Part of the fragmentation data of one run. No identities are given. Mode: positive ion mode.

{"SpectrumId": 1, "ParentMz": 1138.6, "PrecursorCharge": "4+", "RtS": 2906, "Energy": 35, "productMz": [932.6, 958.7, 1024.6, 1025.6, 1045.6, 1075.5, 1093.7, 1104.4, 1109.8, 1119.7, 1120.7, 1201.9, 1207.1, 1438.0], "I": [15, 17, 17, 18, 15, 16, 23, 14, 34, 100, 35, 24, 15, 32]}

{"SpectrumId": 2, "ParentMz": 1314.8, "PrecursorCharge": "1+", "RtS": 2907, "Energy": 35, "productMz": [921.6, 939.6, 1053.7, 1140.7, 1158.8, 1254.8, 1266.7, 1271.0, 1278.8, 1279.8, 1284.8, 1296.0, 1296.9, 1297.9], "I": [13, 21, 17, 19, 15, 45, 15, 37, 14, 14, 37, 16, 100, 34]}

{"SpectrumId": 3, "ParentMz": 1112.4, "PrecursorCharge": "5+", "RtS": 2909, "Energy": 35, "productMz": [932.5, 958.8, 959.6, 1053.4, 1171.8, 1196.0, 1196.8, 1201.9, 1224.5, 1225.2, 1253.1, 1282.2, 1344.0, 1438.0], "I": [26, 34, 28, 57, 40, 29, 31, 33, 27, 100, 32, 40, 31, 46]}

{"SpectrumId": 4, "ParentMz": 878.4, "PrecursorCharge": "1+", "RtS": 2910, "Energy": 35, "productMz": [551.3, 664.5, 692.4, 761.4, 764.7, 765.4, 779.3, 833.6, 843.4, 849.7, 850.4, 860.0, 860.8, 861.6], "I": [13, 13, 10, 16, 10, 63, 19, 21, 20, 12, 71, 42, 100, 96]}

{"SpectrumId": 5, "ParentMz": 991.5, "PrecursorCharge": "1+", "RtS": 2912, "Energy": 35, "productMz": [551.3, 805.5, 860.4, 876.6, 877.7, 878.5, 892.4, 946.5, 956.6, 962.7, 963.6, 972.8, 973.6, 974.6], "I": [13, 13, 29, 13, 24, 100, 23, 23, 12, 13, 70, 40, 92, 94]}

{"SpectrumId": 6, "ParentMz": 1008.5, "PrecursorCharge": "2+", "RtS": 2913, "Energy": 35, "productMz": [758.5, 836.8, 845.5, 932.5, 951.0, 951.7, 971.5, 991.4, 1045.6, 1046.6, 1084.6, 1201.7, 1202.8, 1314.8], "I": [26, 100, 25, 56, 59, 50, 42, 22, 57, 19, 24, 52, 19, 22]}

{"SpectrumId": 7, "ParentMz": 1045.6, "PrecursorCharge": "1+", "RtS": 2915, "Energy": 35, "productMz": [391.0, 521.1, 698.5, 741.5, 758.6, 845.5, 997.6, 1001.6, 1009.5, 1010.6, 1015.6, 1027.0, 1027.6, 1028.6], "I": [5, 10, 5, 12, 17, 10, 9, 26, 12, 9, 34, 11, 100, 35]}

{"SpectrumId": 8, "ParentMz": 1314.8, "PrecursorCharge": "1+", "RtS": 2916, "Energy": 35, "productMz": [758.5, 939.8, 1053.6, 1140.7, 1158.7, 1237.0, 1254.8, 1270.9, 1279.0, 1279.9, 1284.8, 1295.9, 1296.8, 1297.7], "I": [10, 13, 18, 14, 13, 19, 42, 27, 12, 11, 37, 11, 100, 32]}

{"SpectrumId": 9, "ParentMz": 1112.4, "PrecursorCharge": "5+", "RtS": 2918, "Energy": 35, "productMz": [959.1, 1053.5, 1172.1, 1196.3, 1197.2, 1201.8, 1221.0, 1224.8, 1225.6, 1253.5, 1282.4, 1344.0, 1437.7, 1438.6], "I": [67, 76, 44, 43, 36, 68, 41, 59, 100, 71, 38, 39, 40, 42]}

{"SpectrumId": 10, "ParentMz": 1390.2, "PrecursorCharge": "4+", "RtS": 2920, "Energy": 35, "productMz": [1045.5, 1201.4, 1316.0, 1343.6, 1437.4, 1438.1, 1480.8, 1506.1, 1523.6, 1561.2, 1561.9, 1594.8, 1632.7, 1670.5], "I": [47, 69, 63, 61, 48, 71, 100, 52, 47, 75, 40, 57, 80, 41]}

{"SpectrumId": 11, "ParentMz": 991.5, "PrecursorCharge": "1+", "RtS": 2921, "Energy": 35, "productMz": [664.4, 763.5, 860.5, 876.5, 877.7, 878.6, 892.5, 946.6, 956.5, 962.9, 963.7, 972.8, 973.7, 974.7], "I": [14, 12, 20, 12, 27, 93, 20, 25, 19, 27, 58, 37, 100, 93]}

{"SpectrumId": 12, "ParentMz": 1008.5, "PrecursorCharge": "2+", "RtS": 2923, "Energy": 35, "productMz": [758.5, 836.6, 837.2, 845.5, 932.5, 951.1, 951.8, 971.5, 991.7, 1045.6, 1046.7, 1084.5, 1201.7, 1202.7], "I": [42, 81, 67, 45, 89, 100, 78, 65, 37, 95, 32, 44, 77, 44]}

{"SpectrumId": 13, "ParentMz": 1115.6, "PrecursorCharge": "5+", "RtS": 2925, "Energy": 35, "productMz": [836.8, 932.6, 951.3, 1045.7, 1056.0, 1099.2, 1099.9, 1103.4, 1200.0, 1202.0, 1224.9, 1228.8, 1286.0, 1343.5], "I": [30, 26, 34, 27, 31, 42, 55, 100, 32, 27, 30, 35, 28, 29]}

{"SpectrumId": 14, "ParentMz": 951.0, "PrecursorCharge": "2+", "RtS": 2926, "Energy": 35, "productMz": [601.5, 714.6, 758.5, 827.6, 836.6, 837.2, 845.4, 856.7, 932.5, 933.4, 1045.6, 1056.6, 1201.7, 1314.7], "I": [16, 12, 32, 15, 100, 31, 22, 45, 95, 33, 71, 13, 53, 21]}

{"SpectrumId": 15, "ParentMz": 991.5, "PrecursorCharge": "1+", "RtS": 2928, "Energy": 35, "productMz": [763.3, 777.5, 860.6, 876.5, 877.7, 878.5, 892.5, 946.5, 956.5, 962.8, 963.6, 972.7, 973.6, 974.6], "I": [11, 12, 15, 12, 24, 83, 20, 24, 20, 13, 62, 38, 90, 100]}

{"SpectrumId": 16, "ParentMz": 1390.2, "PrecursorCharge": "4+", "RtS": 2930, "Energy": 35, "productMz": [932.5, 951.3, 1045.5, 1201.8, 1315.9, 1343.3, 1437.6, 1480.7, 1505.6, 1543.3, 1560.9, 1561.5, 1594.3, 1632.7], "I": [36, 54, 43, 67, 36, 41, 84, 100, 59, 35, 36, 47, 71, 86]}

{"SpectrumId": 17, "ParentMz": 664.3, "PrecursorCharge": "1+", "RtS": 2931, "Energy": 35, "productMz": [347.2, 478.2, 533.1, 550.0, 551.2, 618.5, 619.4, 620.5, 628.6, 629.5, 636.3, 645.8, 646.6, 647.4], "I": [7, 7, 6, 6, 29, 7, 20, 6, 7, 20, 51, 27, 85, 100]}

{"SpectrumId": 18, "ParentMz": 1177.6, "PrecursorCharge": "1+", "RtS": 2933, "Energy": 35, "productMz": [860.4, 878.5, 991.5, 1064.6, 1078.5, 1102.5, 1132.6, 1133.4, 1141.2, 1142.5, 1149.7, 1159.1, 1159.7, 1160.7], "I": [17, 44, 22, 54, 25, 30, 14, 15, 16, 14, 57, 18, 100, 78]}

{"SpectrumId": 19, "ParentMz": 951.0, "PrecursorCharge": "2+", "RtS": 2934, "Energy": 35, "productMz": [758.6, 780.1, 827.9, 836.5, 837.2, 845.5, 856.5, 932.7, 933.6, 969.7, 1045.6, 1046.7, 1201.7, 1314.7], "I": [32, 19, 18, 97, 47, 30, 64, 100, 36, 28, 70, 16, 65, 20]}

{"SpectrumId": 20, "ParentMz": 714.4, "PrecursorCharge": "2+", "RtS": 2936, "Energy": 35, "productMz": [383.3, 496.3, 601.6, 670.2, 695.8, 696.5, 697.2, 705.4, 758.4, 845.6, 932.6, 933.6, 1045.6, 1046.7], "I": [34, 18, 100, 18, 43, 41, 40, 25, 41, 21, 76, 24, 42, 18]}

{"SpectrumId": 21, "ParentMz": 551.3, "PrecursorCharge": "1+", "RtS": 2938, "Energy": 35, "productMz": [249.1, 252.1, 347.2, 363.1, 365.1, 437.3, 438.2, 506.2, 515.1, 516.2, 523.2, 532.6, 533.3, 534.3], "I": [4, 22, 10, 7, 5, 10, 10, 13, 5, 15, 31, 9, 50, 100]}

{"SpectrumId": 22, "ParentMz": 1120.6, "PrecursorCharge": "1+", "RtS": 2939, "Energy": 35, "productMz": [878.5, 893.6, 906.6, 989.6, 991.6, 1006.6, 1007.6, 1021.7, 1075.6, 1085.7, 1092.7, 1098.5, 1102.5, 1103.5], "I": [21, 12, 12, 12, 13, 15, 63, 15, 17, 17, 58, 14, 100, 82]}

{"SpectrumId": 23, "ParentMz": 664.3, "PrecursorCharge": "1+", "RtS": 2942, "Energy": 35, "productMz": [252.2, 347.3, 365.3, 478.3, 550.2, 551.2, 618.3, 619.4, 628.2, 629.3, 636.3, 645.7, 646.5, 647.4], "I": [7, 10, 9, 6, 8, 32, 6, 21, 9, 26, 54, 19, 95, 100]}

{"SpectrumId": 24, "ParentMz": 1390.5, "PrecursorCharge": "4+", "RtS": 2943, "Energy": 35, "productMz": [951.3, 1045.6, 1201.7, 1316.1, 1343.5, 1437.5, 1438.3, 1480.7, 1505.7, 1561.3, 1594.2, 1594.9, 1632.8, 1670.5], "I": [47, 35, 60, 45, 47, 65, 40, 100, 43, 62, 43, 43, 68, 36]}

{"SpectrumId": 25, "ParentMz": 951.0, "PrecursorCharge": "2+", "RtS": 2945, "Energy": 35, "productMz": [601.5, 758.5, 836.8, 845.6, 856.5, 932.5, 933.5, 969.7, 1045.6, 1056.8, 1125.7, 1201.7, 1202.8, 1314.9], "I": [10, 23, 100, 24, 41, 84, 29, 11, 62, 14, 11, 49, 11, 21]}

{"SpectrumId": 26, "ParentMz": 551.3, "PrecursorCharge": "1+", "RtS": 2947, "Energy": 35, "productMz": [252.1, 324.2, 347.2, 363.2, 365.3, 437.3, 438.2, 505.3, 506.3, 515.2, 516.2, 523.2, 533.3, 534.3], "I": [24, 5, 8, 6, 5, 9, 10, 5, 15, 8, 14, 27, 63, 100]}

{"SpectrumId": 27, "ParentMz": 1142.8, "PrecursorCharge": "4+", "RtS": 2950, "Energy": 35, "productMz": [932.6, 951.3, 958.8, 1045.6, 1127.2, 1201.6, 1213.6, 1251.1, 1258.6, 1289.1, 1332.1, 1429.1, 1437.3, 1438.2], "I": [27, 36, 38, 37, 20, 70, 22, 24, 24, 29, 24, 21, 37, 100]}

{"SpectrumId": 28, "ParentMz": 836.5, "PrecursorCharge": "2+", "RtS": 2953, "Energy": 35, "productMz": [601.4, 627.5, 658.0, 714.5, 740.6, 741.6, 758.5, 818.0, 818.9, 827.6, 932.5, 1045.6, 1046.5, 1201.8], "I": [23, 62, 32, 27, 50, 24, 36, 55, 31, 28, 100, 76, 36, 45]}

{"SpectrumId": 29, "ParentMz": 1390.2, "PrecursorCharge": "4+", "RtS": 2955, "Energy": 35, "productMz": [932.5, 951.2, 1045.7, 1201.9, 1315.8, 1343.8, 1437.5, 1480.4, 1481.0, 1506.4, 1555.5, 1561.3, 1594.2, 1632.8], "I": [40, 33, 45, 45, 81, 50, 100, 64, 61, 50, 35, 83, 62, 91]}

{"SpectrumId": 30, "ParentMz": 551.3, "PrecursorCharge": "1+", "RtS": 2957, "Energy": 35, "productMz": [252.1, 347.2, 363.2, 437.2, 438.2, 505.6, 506.4, 507.1, 515.2, 516.2, 523.2, 532.6, 533.3, 534.3], "I": [20, 7, 7, 10, 9, 4, 11, 4, 6, 12, 32, 11, 49, 100]}

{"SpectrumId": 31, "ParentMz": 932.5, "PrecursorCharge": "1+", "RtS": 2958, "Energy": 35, "productMz": [521.2, 573.3, 741.4, 758.5, 884.4, 885.6, 888.5, 896.0, 896.8, 897.6, 902.5, 913.9, 914.6, 915.5], "I": [9, 10, 20, 25, 12, 11, 39, 15, 14, 10, 51, 54, 100, 60]}

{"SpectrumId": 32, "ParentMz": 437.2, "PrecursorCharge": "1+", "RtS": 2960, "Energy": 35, "productMz": [221.0, 249.1, 251.1, 267.0, 290.2, 324.1, 343.0, 352.1, 391.2, 392.3, 401.1, 409.1, 418.3, 419.2], "I": [11, 59, 10, 44, 7, 23, 7, 8, 8, 8, 9, 92, 12, 100]}

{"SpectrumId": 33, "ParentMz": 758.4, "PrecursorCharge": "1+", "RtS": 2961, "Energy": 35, "productMz": [359.2, 480.4, 566.3, 601.2, 661.5, 680.5, 697.9, 698.6, 714.5, 722.3, 723.4, 739.9, 740.6, 741.4], "I": [9, 10, 11, 9, 8, 14, 12, 24, 32, 17, 16, 54, 83, 100]}

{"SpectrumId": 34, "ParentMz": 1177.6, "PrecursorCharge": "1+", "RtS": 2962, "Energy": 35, "productMz": [761.4, 860.3, 878.5, 991.7, 1048.2, 1064.5, 1078.6, 1102.6, 1132.5, 1142.3, 1149.9, 1159.0, 1159.8, 1160.6], "I": [17, 32, 45, 20, 19, 75, 17, 25, 32, 20, 47, 50, 91, 100]}

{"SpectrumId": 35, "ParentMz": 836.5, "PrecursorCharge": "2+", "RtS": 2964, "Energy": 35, "productMz": [627.4, 658.2, 721.9, 740.5, 758.5, 800.0, 817.9, 818.7, 827.6, 932.5, 933.6, 1045.6, 1046.8, 1201.7], "I": [71, 28, 19, 46, 40, 25, 48, 47, 35, 100, 25, 82, 33, 44]}

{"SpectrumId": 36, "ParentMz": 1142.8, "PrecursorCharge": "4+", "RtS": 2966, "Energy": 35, "productMz": [836.8, 932.6, 951.3, 958.9, 1045.7, 1201.5, 1202.5, 1213.5, 1251.1, 1338.0, 1429.1, 1430.0, 1437.6, 1438.5], "I": [49, 45, 35, 36, 48, 67, 34, 41, 33, 34, 34, 33, 100, 94]}

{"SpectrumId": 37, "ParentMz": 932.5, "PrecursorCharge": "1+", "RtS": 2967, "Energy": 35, "productMz": [521.4, 741.5, 758.4, 817.8, 884.5, 885.5, 888.5, 895.9, 896.6, 897.5, 902.6, 913.8, 914.6, 915.6], "I": [10, 12, 24, 12, 17, 13, 32, 13, 10, 10, 39, 30, 100, 46]}

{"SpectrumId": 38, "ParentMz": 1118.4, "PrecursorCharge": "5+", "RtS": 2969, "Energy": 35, "productMz": [959.2, 1099.2, 1100.3, 1101.8, 1171.1, 1178.5, 1203.1, 1215.4, 1231.7, 1232.4, 1289.0, 1347.3, 1437.8, 1452.0], "I": [52, 40, 38, 45, 48, 52, 60, 54, 45, 100, 41, 42, 38, 40]}

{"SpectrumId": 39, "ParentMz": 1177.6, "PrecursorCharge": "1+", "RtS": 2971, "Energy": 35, "productMz": [850.5, 860.5, 878.6, 973.7, 991.5, 1064.6, 1078.3, 1102.7, 1142.4, 1149.7, 1156.3, 1159.3, 1159.9, 1160.7], "I": [18, 27, 42, 23, 21, 45, 23, 25, 22, 50, 18, 100, 59, 92]}

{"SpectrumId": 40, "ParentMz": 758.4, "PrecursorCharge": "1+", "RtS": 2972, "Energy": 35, "productMz": [479.5, 480.3, 643.9, 673.6, 680.4, 696.3, 698.6, 714.3, 722.1, 723.3, 739.2, 739.8, 740.6, 741.5], "I": [8, 10, 10, 9, 8, 10, 30, 43, 23, 11, 12, 40, 100, 75]}

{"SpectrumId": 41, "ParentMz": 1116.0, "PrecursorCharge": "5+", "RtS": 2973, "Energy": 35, "productMz": [836.5, 932.6, 951.5, 959.5, 1045.6, 1099.7, 1100.4, 1102.9, 1103.6, 1201.7, 1224.5, 1228.8, 1257.5, 1285.5], "I": [29, 40, 36, 29, 44, 91, 38, 45, 100, 53, 38, 49, 51, 36]}

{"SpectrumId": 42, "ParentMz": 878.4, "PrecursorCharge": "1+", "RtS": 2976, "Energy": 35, "productMz": [551.4, 664.4, 761.4, 763.6, 764.9, 765.5, 779.5, 833.5, 843.5, 849.8, 850.5, 859.6, 860.5, 861.4], "I": [11, 13, 13, 10, 17, 43, 10, 18, 15, 11, 57, 20, 81, 100]}

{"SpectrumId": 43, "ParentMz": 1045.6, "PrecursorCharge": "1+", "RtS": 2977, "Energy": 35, "productMz": [521.3, 573.4, 758.6, 845.4, 930.9, 997.9, 1001.1, 1001.8, 1009.4, 1015.6, 1025.0, 1026.6, 1027.6, 1028.6], "I": [14, 8, 23, 9, 8, 10, 14, 25, 13, 39, 9, 21, 100, 42]}

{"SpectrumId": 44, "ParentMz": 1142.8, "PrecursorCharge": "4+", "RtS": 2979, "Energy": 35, "productMz": [836.7, 932.5, 959.2, 1045.6, 1124.9, 1163.5, 1201.5, 1202.6, 1213.0, 1251.4, 1288.9, 1429.0, 1437.5, 1438.4], "I": [37, 42, 26, 34, 27, 27, 49, 25, 41, 42, 28, 35, 100, 48]}

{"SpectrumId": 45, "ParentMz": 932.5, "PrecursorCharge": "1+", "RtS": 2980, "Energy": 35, "productMz": [741.4, 758.1, 758.8, 817.6, 870.6, 884.5, 888.6, 895.7, 896.5, 897.4, 902.6, 913.7, 914.6, 915.6], "I": [14, 11, 17, 9, 13, 9, 31, 12, 18, 14, 57, 57, 100, 51]}

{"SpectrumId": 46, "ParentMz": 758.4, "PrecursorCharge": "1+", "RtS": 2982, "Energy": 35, "productMz": [252.1, 480.4, 567.5, 643.9, 698.4, 699.1, 714.5, 722.3, 723.4, 724.4, 739.2, 739.8, 740.5, 741.5], "I": [13, 11, 12, 24, 22, 13, 41, 22, 13, 10, 28, 38, 96, 100]}

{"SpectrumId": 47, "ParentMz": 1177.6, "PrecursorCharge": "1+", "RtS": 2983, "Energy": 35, "productMz": [860.6, 878.5, 991.3, 1048.6, 1064.6, 1078.7, 1102.6, 1133.0, 1141.1, 1142.5, 1149.5, 1158.9, 1159.6, 1160.7], "I": [16, 43, 20, 23, 57, 25, 21, 18, 19, 18, 46, 34, 100, 100]}

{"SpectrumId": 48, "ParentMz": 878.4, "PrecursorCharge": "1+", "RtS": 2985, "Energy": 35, "productMz": [551.2, 664.4, 761.4, 763.5, 764.8, 765.4, 779.3, 833.5, 843.5, 849.8, 850.5, 859.6, 860.4, 861.5], "I": [13, 10, 15, 10, 14, 49, 12, 15, 14, 11, 55, 10, 91, 100]}

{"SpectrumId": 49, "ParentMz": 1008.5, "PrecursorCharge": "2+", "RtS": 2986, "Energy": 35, "productMz": [758.5, 836.8, 932.5, 933.6, 951.0, 951.9, 971.5, 972.6, 990.6, 991.6, 1045.6, 1084.5, 1201.7, 1202.8], "I": [32, 100, 66, 25, 65, 80, 44, 25, 24, 35, 49, 33, 52, 28]}

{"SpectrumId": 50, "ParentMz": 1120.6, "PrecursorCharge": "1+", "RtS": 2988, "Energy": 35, "productMz": [878.4, 989.6, 1006.9, 1007.6, 1021.5, 1075.1, 1075.9, 1085.5, 1092.0, 1092.7, 1098.4, 1101.7, 1102.7, 1103.5], "I": [28, 22, 20, 78, 20, 18, 25, 23, 32, 42, 18, 31, 95, 100]}

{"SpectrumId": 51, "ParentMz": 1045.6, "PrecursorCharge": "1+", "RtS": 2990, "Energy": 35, "productMz": [521.1, 741.5, 758.6, 827.5, 845.5, 982.7, 1001.6, 1009.4, 1010.4, 1015.6, 1026.9, 1027.6, 1028.7, 1030.0], "I": [9, 7, 12, 7, 7, 7, 38, 14, 16, 27, 34, 100, 51, 8]}

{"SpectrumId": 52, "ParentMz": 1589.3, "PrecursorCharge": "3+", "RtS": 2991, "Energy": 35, "productMz": [1553.0, 1568.7, 1664.6, 1665.8, 1666.5, 1687.5, 1690.4, 1721.2, 1725.4, 1727.3, 1736.3, 1752.5, 1766.6, 1852.1], "I": [41, 33, 30, 37, 100, 34, 33, 30, 42, 68, 41, 56, 45, 29]}

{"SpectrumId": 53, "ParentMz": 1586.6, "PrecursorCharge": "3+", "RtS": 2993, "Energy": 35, "productMz": [1550.0, 1561.2, 1620.5, 1629.6, 1661.7, 1662.9, 1676.4, 1692.0, 1724.5, 1732.8, 1733.9, 1747.6, 1754.7, 1820.8], "I": [47, 74, 44, 54, 54, 74, 43, 64, 100, 44, 52, 53, 50, 45]}

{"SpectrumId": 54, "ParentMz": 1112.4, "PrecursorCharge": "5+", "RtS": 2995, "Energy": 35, "productMz": [951.4, 959.1, 1053.1, 1171.5, 1196.5, 1201.9, 1220.8, 1224.5, 1225.1, 1253.4, 1281.6, 1343.6, 1437.6, 1438.5], "I": [28, 60, 39, 59, 54, 59, 31, 39, 100, 54, 47, 41, 54, 35]}

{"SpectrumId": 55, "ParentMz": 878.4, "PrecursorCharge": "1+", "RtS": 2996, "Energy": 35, "productMz": [551.4, 664.5, 761.5, 763.4, 764.5, 765.4, 779.5, 833.4, 842.4, 843.5, 850.6, 859.6, 860.5, 861.4], "I": [11, 12, 13, 12, 12, 57, 13, 19, 11, 16, 60, 27, 88, 100]}

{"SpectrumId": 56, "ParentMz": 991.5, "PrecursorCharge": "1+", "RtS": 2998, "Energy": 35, "productMz": [805.6, 860.5, 861.5, 862.5, 877.8, 878.5, 892.5, 946.6, 956.5, 962.8, 963.6, 972.8, 973.6, 974.5], "I": [12, 16, 13, 13, 21, 82, 18, 23, 15, 12, 56, 42, 79, 100]}

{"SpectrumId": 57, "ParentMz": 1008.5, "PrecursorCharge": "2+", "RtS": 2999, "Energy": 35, "productMz": [758.5, 836.8, 845.5, 932.6, 951.1, 951.7, 971.6, 989.9, 990.8, 1045.7, 1046.7, 1084.5, 1201.7, 1314.9], "I": [29, 100, 29, 70, 76, 58, 63, 23, 38, 73, 23, 36, 65, 23]}

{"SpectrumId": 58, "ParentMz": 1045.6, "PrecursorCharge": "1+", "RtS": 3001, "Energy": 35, "productMz": [758.6, 845.5, 931.0, 997.6, 1000.9, 1001.7, 1009.0, 1010.7, 1015.6, 1026.7, 1027.6, 1028.6, 1029.4, 1030.3], "I": [15, 9, 7, 6, 8, 23, 14, 6, 35, 16, 100, 38, 6, 7]}

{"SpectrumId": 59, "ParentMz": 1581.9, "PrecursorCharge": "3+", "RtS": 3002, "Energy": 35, "productMz": [1528.3, 1547.8, 1558.5, 1626.3, 1688.6, 1692.9, 1700.1, 1711.5, 1724.1, 1729.3, 1758.0, 1760.0, 1767.9, 1791.9], "I": [86, 66, 100, 58, 65, 100, 60, 57, 85, 61, 75, 54, 59, 67]}

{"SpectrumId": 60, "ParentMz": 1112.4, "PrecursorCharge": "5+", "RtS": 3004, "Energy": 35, "productMz": [951.4, 959.1, 1045.6, 1053.2, 1171.3, 1196.3, 1201.9, 1220.4, 1225.1, 1253.3, 1281.6, 1334.6, 1343.6, 1438.1], "I": [23, 46, 23, 52, 26, 49, 37, 23, 100, 36, 28, 24, 36, 47]}

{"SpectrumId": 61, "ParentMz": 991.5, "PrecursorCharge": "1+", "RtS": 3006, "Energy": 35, "productMz": [664.4, 828.5, 860.4, 876.3, 877.4, 878.5, 892.3, 946.7, 956.6, 962.9, 963.7, 972.7, 973.5, 974.6], "I": [11, 13, 18, 13, 15, 99, 20, 21, 14, 15, 56, 52, 100, 96]}

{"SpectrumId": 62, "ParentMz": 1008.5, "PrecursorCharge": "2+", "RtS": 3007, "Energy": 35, "productMz": [758.5, 836.6, 837.3, 845.6, 932.5, 933.7, 951.4, 971.5, 991.2, 1045.6, 1046.6, 1084.7, 1201.7, 1202.8], "I": [27, 45, 57, 27, 59, 21, 100, 60, 44, 45, 28, 26, 44, 33]}

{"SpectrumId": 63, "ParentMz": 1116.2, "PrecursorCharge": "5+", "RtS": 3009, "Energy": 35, "productMz": [932.5, 951.3, 959.0, 964.6, 1098.6, 1099.3, 1100.3, 1103.3, 1171.3, 1175.6, 1201.6, 1229.0, 1257.1, 1343.5], "I": [55, 53, 35, 43, 39, 76, 34, 100, 36, 36, 54, 72, 64, 37]}

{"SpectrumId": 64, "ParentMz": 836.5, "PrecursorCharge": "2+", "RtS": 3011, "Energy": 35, "productMz": [627.2, 658.0, 714.6, 722.0, 740.6, 758.5, 776.8, 799.9, 817.4, 818.3, 932.6, 1045.5, 1046.7, 1201.8], "I": [32, 27, 48, 40, 51, 34, 31, 29, 57, 100, 61, 57, 25, 28]}

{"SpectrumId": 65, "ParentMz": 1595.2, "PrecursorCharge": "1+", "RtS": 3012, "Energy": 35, "productMz": [614.0, 919.9, 1077.6, 1194.4, 1209.5, 1337.1, 1522.0, 1540.9, 1543.5, 1560.9, 1570.7, 1571.8, 1575.7, 1577.4], "I": [22, 19, 28, 26, 23, 24, 25, 68, 46, 77, 19, 100, 46, 35]}

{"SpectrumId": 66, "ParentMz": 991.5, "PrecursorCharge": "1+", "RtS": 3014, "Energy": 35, "productMz": [664.5, 805.7, 828.5, 860.5, 877.6, 878.5, 892.5, 946.5, 956.3, 962.8, 963.6, 973.0, 973.9, 974.7], "I": [16, 18, 33, 27, 24, 100, 36, 38, 19, 25, 73, 84, 93, 88]}

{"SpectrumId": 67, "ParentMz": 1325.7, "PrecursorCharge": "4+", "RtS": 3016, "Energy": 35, "productMz": [1182.8, 1202.9, 1260.0, 1264.6, 1281.6, 1285.5, 1288.4, 1292.6, 1297.0, 1300.7, 1303.9, 1307.7, 1430.9, 1709.1], "I": [25, 25, 42, 32, 28, 25, 24, 88, 100, 29, 33, 44, 44, 32]}

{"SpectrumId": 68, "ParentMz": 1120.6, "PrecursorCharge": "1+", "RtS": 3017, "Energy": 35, "productMz": [551.5, 878.5, 989.6, 991.4, 1007.4, 1021.5, 1074.5, 1075.6, 1084.6, 1092.2, 1093.0, 1101.5, 1102.6, 1103.6], "I": [18, 30, 20, 23, 100, 39, 19, 27, 25, 58, 24, 45, 99, 96]}

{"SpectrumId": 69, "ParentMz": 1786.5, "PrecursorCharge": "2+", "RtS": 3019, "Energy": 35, "productMz": [1712.4, 1756.9, 1762.2, 1831.5, 1845.9, 1897.8, 1902.0, 1902.7, 1904.8, 1974.2, 1978.2, 1982.3, 1986.2, 1992.3], "I": [29, 46, 57, 32, 60, 55, 100, 40, 30, 30, 71, 42, 38, 40]}

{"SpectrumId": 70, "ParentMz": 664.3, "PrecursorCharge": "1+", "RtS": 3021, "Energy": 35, "productMz": [550.0, 551.3, 604.9, 610.0, 611.0, 617.9, 619.5, 620.3, 628.1, 629.2, 636.3, 645.6, 646.4, 647.4], "I": [14, 29, 10, 13, 10, 16, 21, 14, 17, 11, 37, 52, 99, 100]}

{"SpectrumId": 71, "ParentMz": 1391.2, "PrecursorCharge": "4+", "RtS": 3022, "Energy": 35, "productMz": [1201.5, 1315.9, 1344.2, 1438.0, 1480.5, 1481.3, 1505.7, 1561.0, 1561.7, 1589.1, 1594.4, 1595.2, 1632.8, 1670.7], "I": [36, 32, 40, 94, 40, 100, 44, 43, 38, 36, 47, 65, 34, 34]}

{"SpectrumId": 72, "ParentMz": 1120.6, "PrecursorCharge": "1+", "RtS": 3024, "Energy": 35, "productMz": [878.5, 890.3, 892.6, 989.5, 1005.6, 1006.5, 1007.5, 1021.4, 1075.6, 1083.9, 1092.5, 1102.1, 1102.9, 1103.7], "I": [16, 18, 18, 17, 17, 17, 68, 24, 29, 24, 59, 92, 68, 100]}

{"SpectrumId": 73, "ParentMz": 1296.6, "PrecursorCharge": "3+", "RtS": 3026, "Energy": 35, "productMz": [1181.9, 1263.6, 1265.4, 1268.4, 1270.4, 1274.5, 1276.1, 1277.6, 1278.7, 1279.6, 1281.8, 1367.7, 1374.3, 1382.1], "I": [76, 60, 73, 57, 60, 45, 64, 53, 100, 58, 57, 48, 79, 82]}

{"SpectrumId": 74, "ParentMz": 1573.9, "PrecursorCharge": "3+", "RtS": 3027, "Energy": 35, "productMz": [1540.0, 1543.6, 1548.3, 1622.1, 1628.6, 1631.9, 1662.9, 1665.6, 1723.3, 1730.5, 1747.9, 1855.0, 1865.9, 1867.5], "I": [73, 67, 71, 73, 98, 67, 100, 65, 59, 82, 58, 74, 75, 75]}

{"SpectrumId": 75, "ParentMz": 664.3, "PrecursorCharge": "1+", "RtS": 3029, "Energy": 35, "productMz": [549.9, 551.2, 570.0, 570.9, 608.0, 611.0, 617.9, 619.3, 628.3, 629.3, 636.4, 645.2, 646.1, 647.3], "I": [14, 21, 9, 7, 7, 8, 7, 22, 15, 11, 35, 9, 100, 64]}

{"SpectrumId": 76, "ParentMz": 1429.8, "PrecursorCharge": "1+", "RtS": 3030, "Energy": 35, "productMz": [1168.1, 1367.4, 1368.8, 1373.4, 1385.0, 1389.2, 1397.5, 1398.4, 1400.4, 1406.0, 1410.1, 1411.0, 1412.0, 1413.0], "I": [14, 13, 21, 15, 22, 14, 16, 16, 19, 25, 14, 100, 44, 13]}

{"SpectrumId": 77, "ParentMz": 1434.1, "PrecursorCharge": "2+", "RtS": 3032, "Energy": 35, "productMz": [1387.2, 1390.8, 1397.7, 1412.9, 1413.7, 1416.6, 1465.1, 1505.0, 1519.6, 1540.5, 1549.2, 1590.9, 1689.7, 1704.3], "I": [56, 58, 59, 85, 36, 100, 69, 60, 40, 37, 46, 47, 44, 52]}

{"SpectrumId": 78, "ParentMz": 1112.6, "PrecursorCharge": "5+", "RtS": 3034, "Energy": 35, "productMz": [953.3, 959.0, 1053.3, 1143.3, 1171.3, 1171.9, 1196.1, 1201.5, 1220.7, 1225.2, 1253.4, 1281.8, 1343.5, 1438.0], "I": [23, 39, 57, 21, 23, 21, 32, 33, 29, 100, 40, 31, 23, 30]}

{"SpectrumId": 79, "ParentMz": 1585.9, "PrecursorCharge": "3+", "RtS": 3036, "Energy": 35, "productMz": [1530.3, 1550.9, 1555.5, 1560.8, 1563.3, 1661.3, 1664.1, 1668.3, 1671.1, 1680.2, 1711.0, 1724.5, 1734.3, 1870.4], "I": [58, 54, 90, 53, 67, 100, 100, 65, 49, 49, 59, 53, 47, 77]}

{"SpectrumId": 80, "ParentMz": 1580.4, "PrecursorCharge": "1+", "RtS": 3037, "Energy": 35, "productMz": [1181.2, 1508.6, 1519.1, 1524.1, 1535.9, 1543.4, 1545.6, 1549.3, 1550.2, 1551.4, 1553.4, 1555.9, 1557.0, 1557.9], "I": [47, 47, 41, 64, 45, 37, 48, 43, 62, 42, 100, 52, 39, 50]}

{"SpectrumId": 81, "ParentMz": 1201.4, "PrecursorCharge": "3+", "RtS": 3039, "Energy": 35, "productMz": [826.6, 932.6, 951.2, 1044.6, 1045.7, 1141.7, 1157.3, 1158.0, 1171.1, 1171.9, 1181.9, 1183.1, 1183.9, 1184.8], "I": [16, 18, 22, 14, 11, 29, 33, 17, 14, 13, 16, 33, 100, 24]}

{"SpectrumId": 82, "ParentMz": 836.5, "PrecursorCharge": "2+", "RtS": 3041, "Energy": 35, "productMz": [627.5, 700.1, 721.9, 741.2, 776.8, 789.8, 799.9, 816.2, 817.4, 818.2, 819.4, 932.5, 1045.7, 1046.7], "I": [26, 16, 32, 23, 25, 24, 27, 19, 23, 100, 16, 37, 23, 21]}

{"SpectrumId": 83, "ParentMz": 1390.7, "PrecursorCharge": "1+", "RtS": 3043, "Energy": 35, "productMz": [932.5, 1120.7, 1201.6, 1202.5, 1224.9, 1315.2, 1316.1, 1317.1, 1335.1, 1343.5, 1362.7, 1369.3, 1372.1, 1373.2], "I": [54, 51, 91, 49, 42, 40, 66, 62, 56, 100, 57, 69, 51, 46]}

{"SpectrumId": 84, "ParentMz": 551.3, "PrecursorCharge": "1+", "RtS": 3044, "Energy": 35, "productMz": [252.1, 363.0, 437.1, 438.2, 456.9, 506.2, 507.2, 515.1, 516.4, 523.3, 531.0, 532.1, 533.0, 534.3], "I": [15, 8, 16, 10, 14, 15, 7, 20, 10, 24, 9, 10, 100, 72]}

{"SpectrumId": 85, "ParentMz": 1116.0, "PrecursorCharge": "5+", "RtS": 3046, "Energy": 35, "productMz": [836.8, 932.5, 964.3, 1045.3, 1097.2, 1098.5, 1099.2, 1100.1, 1102.9, 1103.6, 1199.3, 1257.3, 1343.2, 1344.0], "I": [49, 31, 32, 42, 37, 54, 100, 98, 57, 77, 48, 44, 39, 40]}

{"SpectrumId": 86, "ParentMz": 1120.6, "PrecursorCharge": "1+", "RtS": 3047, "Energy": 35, "productMz": [779.0, 959.1, 991.6, 1005.8, 1007.0, 1007.7, 1021.6, 1091.8, 1092.6, 1098.4, 1099.8, 1101.6, 1102.5, 1103.6], "I": [20, 18, 26, 26, 37, 39, 18, 24, 27, 26, 22, 22, 100, 96]}

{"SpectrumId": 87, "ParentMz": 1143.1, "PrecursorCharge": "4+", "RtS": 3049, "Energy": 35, "productMz": [1004.6, 1045.6, 1111.1, 1114.4, 1124.4, 1127.8, 1202.0, 1251.0, 1258.8, 1429.4, 1437.4, 1438.2, 1439.0, 1557.6], "I": [38, 42, 54, 43, 46, 45, 67, 64, 50, 41, 100, 77, 56, 41]}

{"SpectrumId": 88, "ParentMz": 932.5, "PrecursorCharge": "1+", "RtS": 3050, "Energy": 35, "productMz": [723.6, 741.4, 817.9, 869.1, 872.8, 884.7, 886.3, 888.9, 895.9, 896.8, 902.4, 911.9, 914.3, 915.4], "I": [8, 12, 10, 8, 8, 8, 8, 9, 14, 14, 18, 12, 100, 17]}

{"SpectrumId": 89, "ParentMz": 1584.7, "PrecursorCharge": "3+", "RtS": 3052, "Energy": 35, "productMz": [1563.9, 1565.8, 1656.6, 1666.3, 1668.1, 1671.4, 1697.3, 1708.3, 1711.7, 1733.3, 1737.8, 1738.4, 1740.3, 1862.5], "I": [61, 100, 73, 60, 96, 67, 70, 63, 60, 76, 59, 61, 73, 69]}

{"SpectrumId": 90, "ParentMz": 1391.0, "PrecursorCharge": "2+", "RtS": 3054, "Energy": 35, "productMz": [951.0, 1334.3, 1343.6, 1348.1, 1374.7, 1438.1, 1475.1, 1480.7, 1517.4, 1560.7, 1561.5, 1594.6, 1595.8, 1632.6], "I": [48, 44, 41, 45, 49, 60, 52, 100, 43, 40, 40, 86, 38, 63]}

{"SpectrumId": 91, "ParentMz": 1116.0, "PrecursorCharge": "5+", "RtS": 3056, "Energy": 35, "productMz": [958.8, 1056.2, 1097.6, 1098.4, 1099.3, 1100.2, 1103.1, 1196.5, 1200.1, 1224.5, 1225.4, 1253.0, 1285.9, 1296.3], "I": [28, 58, 40, 36, 53, 48, 100, 30, 31, 59, 30, 40, 31, 28]}

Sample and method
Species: Homo sapiens
Mass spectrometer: Thermo LTQ XL
Sample: material: sweat; method: gel loaded with 175ug_Peptide; fraction: gel slice 7; treatment: exercise on treadmill; chromatography: Reversed phase; Easy-Spray PepMap 50µm x 150µm, 100Å, 2µm
Project: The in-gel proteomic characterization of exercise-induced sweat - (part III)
